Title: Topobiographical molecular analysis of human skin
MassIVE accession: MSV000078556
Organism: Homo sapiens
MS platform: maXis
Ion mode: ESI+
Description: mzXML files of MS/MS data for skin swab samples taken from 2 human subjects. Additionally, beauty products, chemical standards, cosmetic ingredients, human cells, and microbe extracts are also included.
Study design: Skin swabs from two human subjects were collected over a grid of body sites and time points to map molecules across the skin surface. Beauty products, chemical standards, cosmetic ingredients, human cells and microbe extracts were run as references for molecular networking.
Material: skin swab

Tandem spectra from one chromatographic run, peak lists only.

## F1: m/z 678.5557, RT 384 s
# m/z	RA
171.121	3
337.106	38
338.110	20
365.136	100
366.136	23
367.137	3
379.165	4
500.763	3
661.430	5
661.469	4

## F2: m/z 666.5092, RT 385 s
# m/z	RA
133.088	17
184.071	100
288.244	13
293.237	16
365.137	13
366.137	13
626.898	15
659.949	17
663.467	24
664.477	12

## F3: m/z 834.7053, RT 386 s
# m/z	RA
133.086	62
180.097	37
365.203	35
389.210	37
434.080	43
577.428	37
817.585	66
831.156	38
831.357	40
832.606	100

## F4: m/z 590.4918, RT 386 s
# m/z	RA
133.087	45
247.203	42
266.168	20
291.230	30
365.137	23
447.259	48
498.573	22
560.363	23
573.399	100
574.404	40

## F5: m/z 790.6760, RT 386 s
# m/z	RA
177.114	36
221.137	43
362.139	33
427.837	28
503.548	28
573.783	41
771.527	30
773.560	100
774.573	30
788.571	85

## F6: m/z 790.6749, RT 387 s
# m/z	RA
131.081	15
177.112	28
305.219	16
353.214	27
444.084	16
597.255	16
641.090	16
773.554	42
774.559	26
788.578	100

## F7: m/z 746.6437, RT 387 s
# m/z	RA
133.086	91
171.028	31
215.918	31
328.214	34
547.312	31
727.534	42
729.533	100
730.537	64
744.451	41
744.546	76

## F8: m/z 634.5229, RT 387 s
# m/z	RA
133.086	99
177.112	59
221.139	69
247.206	39
336.259	35
337.099	56
573.396	40
604.885	36
617.429	100
618.422	38

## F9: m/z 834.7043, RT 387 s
# m/z	RA
121.103	18
133.085	21
177.111	19
269.159	18
350.156	18
353.217	21
365.138	20
598.411	19
817.584	30
832.602	100

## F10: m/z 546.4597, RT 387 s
# m/z	RA
107.085	13
133.086	12
165.091	16
209.114	13
221.135	16
337.105	17
403.233	23
529.374	100
530.378	38
531.380	14

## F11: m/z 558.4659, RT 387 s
# m/z	RA
119.088	38
133.087	69
139.117	41
177.109	49
305.727	41
549.891	90
550.390	49
556.038	56
556.433	100
556.884	56

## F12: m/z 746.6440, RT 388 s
# m/z	RA
133.086	20
177.111	18
265.163	20
315.287	19
547.333	11
728.506	16
729.531	54
730.528	22
731.547	14
744.546	100

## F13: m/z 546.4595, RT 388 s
# m/z	RA
133.086	14
177.114	27
291.229	14
337.104	20
361.239	17
403.229	26
404.245	18
485.345	14
529.372	100
530.375	24

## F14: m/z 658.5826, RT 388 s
# m/z	RA
133.085	57
177.113	37
178.115	31
309.185	56
365.137	39
459.283	36
641.486	78
642.487	94
656.400	31
656.490	100

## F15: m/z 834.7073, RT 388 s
# m/z	RA
207.048	23
231.207	23
325.120	24
397.288	24
490.279	23
580.853	26
582.032	26
817.583	53
831.133	25
832.600	100

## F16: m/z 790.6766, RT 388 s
# m/z	RA
111.116	33
133.084	36
150.091	21
177.114	28
543.782	20
702.083	21
771.565	31
773.562	46
774.563	59
788.574	100

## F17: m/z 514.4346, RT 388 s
# m/z	RA
133.087	53
149.060	32
315.866	25
467.813	25
505.861	100
506.365	80
506.853	33
507.997	25
508.343	92
511.990	25

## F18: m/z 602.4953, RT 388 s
# m/z	RA
133.088	23
233.077	92
261.109	40
365.135	100
366.137	16
381.094	79
382.096	20
593.926	23
594.418	17
600.372	25

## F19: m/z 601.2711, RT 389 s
# m/z	RA
105.033	26
177.112	29
233.078	37
261.109	27
365.134	100
366.141	32
502.814	33
593.910	38
594.414	31
596.389	42

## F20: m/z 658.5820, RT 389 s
# m/z	RA
133.086	21
177.112	18
265.161	20
309.195	23
365.133	20
459.279	22
639.468	38
641.478	100
642.480	45
656.493	90

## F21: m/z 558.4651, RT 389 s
# m/z	RA
133.087	25
261.112	16
549.888	100
550.386	62
550.690	18
550.889	35
552.368	34
554.875	16
556.352	29
556.859	46

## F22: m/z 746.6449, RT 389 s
# m/z	RA
133.086	24
271.262	24
353.206	17
585.558	24
720.738	17
727.519	22
729.454	17
729.538	71
730.543	35
744.548	100

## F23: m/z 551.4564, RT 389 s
# m/z	RA
117.090	25
133.085	40
177.111	24
221.138	22
342.771	24
450.268	38
461.263	32
542.879	62
549.836	56
549.890	100

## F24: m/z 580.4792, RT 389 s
# m/z	RA
105.033	40
133.088	28
149.060	64
163.075	100
193.090	28
221.117	20
341.101	40
463.252	21
571.904	22
578.364	19

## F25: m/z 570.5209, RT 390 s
# m/z	RA
133.086	30
177.113	24
221.141	20
265.161	21
337.107	19
371.228	47
551.425	20
553.431	100
554.437	28
568.441	35

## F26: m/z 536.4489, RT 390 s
# m/z	RA
133.085	37
421.250	26
437.281	31
527.876	100
528.376	88
528.881	36
530.352	42
530.862	33
534.328	42
534.842	63

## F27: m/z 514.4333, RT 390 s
# m/z	RA
133.086	15
177.111	11
414.764	10
505.862	100
506.365	66
506.863	21
508.341	47
508.840	27
511.044	11
512.325	31

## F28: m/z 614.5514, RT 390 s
# m/z	RA
133.087	19
178.115	16
221.140	29
265.162	16
337.109	16
415.255	26
595.443	23
597.456	100
598.461	24
612.465	71

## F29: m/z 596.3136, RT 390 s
# m/z	RA
105.033	53
133.087	18
149.060	75
163.076	100
164.077	19
193.084	44
221.118	17
341.102	39
369.134	20
399.143	24

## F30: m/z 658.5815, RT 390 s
# m/z	RA
133.084	27
177.110	17
221.136	16
265.158	13
459.285	20
639.469	24
640.473	16
641.479	100
642.489	33
656.496	76

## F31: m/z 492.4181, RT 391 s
# m/z	RA
133.037	12
177.051	13
384.096	10
395.077	7
483.677	100
484.181	46
484.681	19
486.155	44
486.657	14
490.142	18

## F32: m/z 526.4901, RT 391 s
# m/z	RA
133.037	27
177.048	29
221.060	31
309.075	12
327.084	62
494.126	16
507.207	23
509.224	100
510.226	33
524.227	16

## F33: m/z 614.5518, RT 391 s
# m/z	RA
133.038	19
177.051	15
221.060	13
336.983	15
415.105	26
416.114	14
597.245	100
598.245	37
599.244	14
612.254	52

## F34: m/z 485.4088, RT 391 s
# m/z	RA
133.039	22
177.048	24
384.099	24
465.214	31
476.673	100
479.152	31
482.232	89
483.117	22
483.235	56
483.677	62

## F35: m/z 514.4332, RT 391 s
# m/z	RA
133.038	30
210.040	18
415.111	21
505.683	68
506.184	100
506.683	17
507.187	22
508.162	63
508.669	49
512.229	37

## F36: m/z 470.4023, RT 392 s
# m/z	RA
133.037	9
177.047	9
221.059	11
373.079	11
461.674	100
462.176	46
462.675	15
464.149	51
468.132	15
468.226	9

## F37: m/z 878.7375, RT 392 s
# m/z	RA
117.052	12
133.040	17
161.060	14
177.050	20
265.073	12
315.180	13
597.047	12
861.311	100
862.307	33
863.312	14

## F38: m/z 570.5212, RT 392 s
# m/z	RA
133.038	12
177.051	24
315.176	16
371.094	36
372.095	13
551.219	21
553.234	100
554.237	41
555.242	19
568.245	34

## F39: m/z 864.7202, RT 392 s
# m/z	RA
131.026	30
133.038	36
177.048	30
221.059	29
309.081	24
386.453	23
847.297	100
848.299	31
861.308	30
862.315	46

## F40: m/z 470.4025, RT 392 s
# m/z	RA
177.049	19
371.106	31
373.081	25
451.202	19
461.674	100
462.175	85
464.148	85
464.651	37
465.149	19
468.224	33

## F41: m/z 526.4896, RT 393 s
# m/z	RA
133.037	22
177.049	23
221.059	15
315.179	13
327.084	44
328.086	15
507.204	14
509.226	100
510.227	37
524.231	14

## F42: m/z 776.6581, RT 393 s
# m/z	RA
133.085	60
177.113	34
221.137	35
301.269	26
309.189	28
759.543	100
760.549	56
761.558	36
773.558	57
774.561	50

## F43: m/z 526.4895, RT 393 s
# m/z	RA
133.086	29
177.111	28
221.137	15
327.203	54
328.207	10
507.386	12
509.404	100
510.409	27
511.411	10
524.414	11

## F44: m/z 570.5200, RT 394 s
# m/z	RA
133.086	36
177.111	38
183.212	16
221.137	24
265.166	16
371.228	39
480.802	16
553.430	100
554.437	30
568.444	16

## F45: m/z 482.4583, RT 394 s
# m/z	RA
133.086	26
177.112	19
221.139	18
271.260	10
283.175	69
384.735	10
463.361	15
464.361	12
465.377	100
466.382	34

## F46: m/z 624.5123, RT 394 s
# m/z	RA
124.080	22
133.086	48
155.102	16
177.111	16
221.137	17
615.933	27
616.429	24
621.447	100
622.445	34
622.877	17

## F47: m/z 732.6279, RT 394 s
# m/z	RA
117.092	12
133.086	27
177.112	28
221.139	14
257.248	18
265.166	14
715.517	100
716.523	36
729.535	41
730.537	21

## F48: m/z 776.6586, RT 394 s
# m/z	RA
131.069	34
133.085	92
134.086	37
221.140	36
353.216	45
529.308	35
759.545	71
760.559	57
773.561	100
774.568	70

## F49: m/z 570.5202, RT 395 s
# m/z	RA
133.086	27
177.111	18
221.136	21
265.165	8
353.219	8
371.229	22
553.429	100
554.435	36
555.436	14
568.440	11

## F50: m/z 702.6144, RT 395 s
# m/z	RA
133.085	20
177.109	20
221.139	19
309.189	16
315.287	24
365.133	20
503.305	18
685.508	100
686.515	42
687.510	14

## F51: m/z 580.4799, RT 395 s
# m/z	RA
124.078	18
133.086	30
134.091	19
177.112	20
298.164	20
571.902	100
572.402	58
572.902	45
574.375	35
577.420	65

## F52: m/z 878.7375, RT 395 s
# m/z	RA
133.086	97
271.265	45
315.289	45
666.075	42
683.500	42
779.880	39
793.705	41
861.617	100
862.606	97
863.620	50

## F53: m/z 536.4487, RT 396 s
# m/z	RA
133.086	36
177.113	13
439.251	13
527.876	100
528.378	64
528.880	25
530.357	42
530.854	24
531.349	15
533.394	17

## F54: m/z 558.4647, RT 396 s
# m/z	RA
133.084	26
221.138	17
289.160	16
333.185	17
459.285	20
549.887	100
550.390	79
550.892	31
552.368	57
556.441	32

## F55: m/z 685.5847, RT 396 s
# m/z	RA
131.070	25
133.086	100
177.110	44
178.113	22
221.136	44
315.287	44
353.215	28
441.263	24
503.308	34
671.497	58

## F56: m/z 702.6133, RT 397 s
# m/z	RA
133.038	21
177.048	13
221.062	15
309.081	14
315.180	11
365.003	18
503.122	15
685.267	100
686.269	41
687.270	12

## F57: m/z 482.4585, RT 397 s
# m/z	RA
133.038	33
177.050	43
199.055	16
221.058	16
265.067	10
271.163	13
283.075	40
284.074	10
465.213	100
466.216	27

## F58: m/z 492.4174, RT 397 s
# m/z	RA
133.039	11
177.049	9
384.098	9
393.114	10
395.087	10
483.679	100
484.180	55
484.681	11
486.156	42
486.655	12

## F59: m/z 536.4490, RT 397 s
# m/z	RA
133.037	19
177.048	18
289.057	15
371.095	12
439.098	13
527.689	100
528.191	42
528.691	22
530.164	30
530.663	25

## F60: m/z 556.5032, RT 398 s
# m/z	RA
132.991	34
176.987	25
220.982	17
257.066	21
264.975	10
301.061	14
370.965	16
539.033	100
540.034	31
541.036	9

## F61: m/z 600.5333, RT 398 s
# m/z	RA
132.992	61
176.987	46
220.981	33
364.877	34
414.958	39
415.960	20
583.026	100
584.028	41
597.032	21
598.039	21

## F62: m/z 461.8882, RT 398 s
# m/z	RA
132.992	65
176.986	31
198.984	28
220.982	45
271.070	29
282.975	33
361.964	100
370.968	42
372.948	42
453.005	52

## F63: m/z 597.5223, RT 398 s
# m/z	RA
115.031	32
132.992	100
173.031	36
176.987	98
183.078	36
220.982	36
271.073	36
315.071	42
370.967	34
414.957	94

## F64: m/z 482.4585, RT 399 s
# m/z	RA
132.991	19
176.986	18
220.982	8
271.070	9
282.974	52
283.976	4
315.064	8
465.049	100
466.051	27
467.053	5

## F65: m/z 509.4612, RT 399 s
# m/z	RA
132.990	47
176.985	52
220.982	12
227.078	16
238.979	15
257.065	16
271.070	18
326.969	64
495.039	100
496.045	13

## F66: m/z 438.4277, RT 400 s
# m/z	RA
133.040	24
134.038	4
151.044	5
155.047	4
177.049	21
221.058	8
239.064	57
240.065	8
421.202	100
422.207	27

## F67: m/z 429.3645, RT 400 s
# m/z	RA
127.102	16
133.039	100
144.963	19
166.030	33
177.050	86
188.035	25
210.042	22
221.055	40
318.071	17
415.107	27

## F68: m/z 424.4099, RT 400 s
# m/z	RA
133.038	46
177.049	29
221.061	9
239.063	58
240.068	13
257.154	11
302.168	6
318.083	13
407.192	100
408.195	23

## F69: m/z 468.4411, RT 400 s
# m/z	RA
133.039	45
177.048	53
221.059	35
243.067	23
257.153	27
265.068	22
283.073	25
362.094	69
451.203	100
466.226	31

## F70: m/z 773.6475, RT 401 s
# m/z	RA
133.038	46
177.048	100
221.059	57
265.072	26
271.165	35
309.080	42
315.177	63
397.106	22
591.149	37
770.225	18

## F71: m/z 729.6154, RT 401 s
# m/z	RA
117.090	27
133.085	80
177.111	100
183.210	42
221.139	49
265.164	36
271.265	46
309.187	40
315.290	57
547.332	53

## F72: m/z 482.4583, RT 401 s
# m/z	RA
133.086	14
177.111	12
221.136	6
265.160	5
271.263	6
283.175	60
284.178	8
315.289	6
465.378	100
466.382	30

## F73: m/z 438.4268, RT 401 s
# m/z	RA
124.079	6
133.085	35
177.112	21
239.148	94
240.150	13
271.263	7
340.214	7
421.352	100
422.355	30
423.367	7

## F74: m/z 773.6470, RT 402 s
# m/z	RA
133.085	100
177.112	63
183.204	35
221.139	84
265.163	28
271.264	40
309.190	40
315.284	47
591.359	43
707.495	29

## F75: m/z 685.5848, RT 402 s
# m/z	RA
133.085	100
177.111	84
183.212	18
221.137	38
265.164	25
271.261	40
309.191	25
315.288	40
353.215	14
503.305	48

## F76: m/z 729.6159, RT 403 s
# m/z	RA
133.085	78
177.112	100
183.211	37
221.140	48
265.165	38
271.261	43
315.291	59
353.219	27
397.241	23
547.329	44

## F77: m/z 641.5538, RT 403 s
# m/z	RA
133.086	69
177.111	100
183.209	50
221.139	52
271.262	37
315.289	56
325.197	87
337.104	100
459.279	87
460.280	33

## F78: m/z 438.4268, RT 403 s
# m/z	RA
127.149	5
133.085	23
151.097	5
177.113	15
195.124	5
239.149	100
240.151	9
421.352	98
422.355	26
423.361	7

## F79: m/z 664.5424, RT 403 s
# m/z	RA
325.198	60
326.205	13
365.136	100
366.140	30
661.521	19
662.532	14

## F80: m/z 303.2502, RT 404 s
# m/z	RA
88.993	5
98.971	4
116.976	4
145.035	100
146.037	14
147.044	3
173.015	11
184.952	4
201.076	11
202.080	5

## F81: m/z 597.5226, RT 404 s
# m/z	RA
133.039	61
177.049	53
183.144	23
221.059	49
265.070	20
271.167	17
315.177	20
371.096	18
415.107	100
416.112	21

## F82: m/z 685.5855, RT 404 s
# m/z	RA
117.051	29
133.038	100
177.049	91
183.145	63
221.061	73
265.069	45
271.167	44
309.078	36
315.179	58
503.125	66

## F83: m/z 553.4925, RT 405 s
# m/z	RA
133.039	100
177.049	54
183.146	26
221.062	33
265.070	15
271.167	13
315.178	15
327.086	16
371.096	98
372.098	22

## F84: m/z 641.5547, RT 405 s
# m/z	RA
133.038	100
177.049	98
183.146	36
221.059	61
265.070	32
271.167	36
315.177	38
325.085	58
336.986	40
459.115	87

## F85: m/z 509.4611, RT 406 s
# m/z	RA
133.086	70
177.112	52
183.209	13
221.138	21
239.149	12
271.263	14
283.174	14
315.288	10
327.201	100
328.205	16

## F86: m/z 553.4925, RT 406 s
# m/z	RA
133.085	83
177.111	62
183.210	31
221.139	20
227.236	19
271.264	35
315.289	38
327.200	26
371.227	100
372.228	29

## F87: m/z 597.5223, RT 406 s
# m/z	RA
133.086	65
177.111	49
183.208	23
221.140	28
271.262	35
283.177	16
309.191	17
315.287	25
327.201	18
415.253	100

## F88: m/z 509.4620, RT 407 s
# m/z	RA
133.086	66
177.112	39
183.211	20
221.137	18
239.148	11
265.164	11
283.174	10
315.289	14
327.202	100
328.204	18

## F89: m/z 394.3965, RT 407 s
# m/z	RA
133.086	14
151.096	4
177.111	12
195.123	100
196.126	10
377.326	45
378.329	16
379.332	3

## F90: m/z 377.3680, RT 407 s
# m/z	RA
107.070	3
133.084	46
151.099	9
159.116	4
177.111	16
195.122	100
196.127	12
274.100	4
325.282	4
337.109	4

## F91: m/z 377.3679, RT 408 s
# m/z	RA
111.115	4
127.146	4
133.086	34
134.092	6
151.096	9
177.111	7
195.122	100
196.129	11
197.126	4

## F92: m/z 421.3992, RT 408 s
# m/z	RA
133.086	32
134.085	4
151.098	10
177.113	19
183.211	7
195.123	7
239.150	100
240.153	13
259.151	4
271.264	5

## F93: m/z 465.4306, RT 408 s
# m/z	RA
111.118	10
133.086	41
134.089	9
177.111	15
183.209	25
195.123	7
239.150	11
271.263	13
283.176	100
284.183	24

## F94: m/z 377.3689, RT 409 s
# m/z	RA
125.131	4
133.085	34
134.091	5
149.061	5
151.098	7
177.112	8
183.208	3
195.123	100
196.127	14
271.266	5

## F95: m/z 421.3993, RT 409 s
# m/z	RA
127.146	6
133.085	75
151.095	8
177.110	16
183.211	18
195.122	9
239.149	100
240.152	19
271.263	6
327.266	6

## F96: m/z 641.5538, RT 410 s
# m/z	RA
133.086	86
177.111	68
183.211	52
221.136	51
227.237	26
265.164	36
271.263	49
315.289	52
459.279	100
598.459	28

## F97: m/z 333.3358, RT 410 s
# m/z	RA
105.033	25
106.036	5
107.036	5
113.132	5
133.085	9
149.059	100
151.096	30
208.136	6
313.042	5
321.695	5

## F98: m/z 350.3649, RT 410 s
# m/z	RA
133.085	18
151.096	100
245.086	4
259.096	5
263.165	5
283.173	4
299.897	5
333.301	17
334.299	12
341.195	5

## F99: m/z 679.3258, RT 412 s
# m/z	RA
100.960	4
337.105	51
338.107	14
339.100	7
365.136	100
365.206	4
366.138	28
367.142	6
443.900	4
677.486	8

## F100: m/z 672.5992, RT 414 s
# m/z	RA
173.154	97
231.192	95
232.198	43
289.235	86
347.278	42
355.284	44
639.988	33
655.502	100
656.497	44
669.347	35
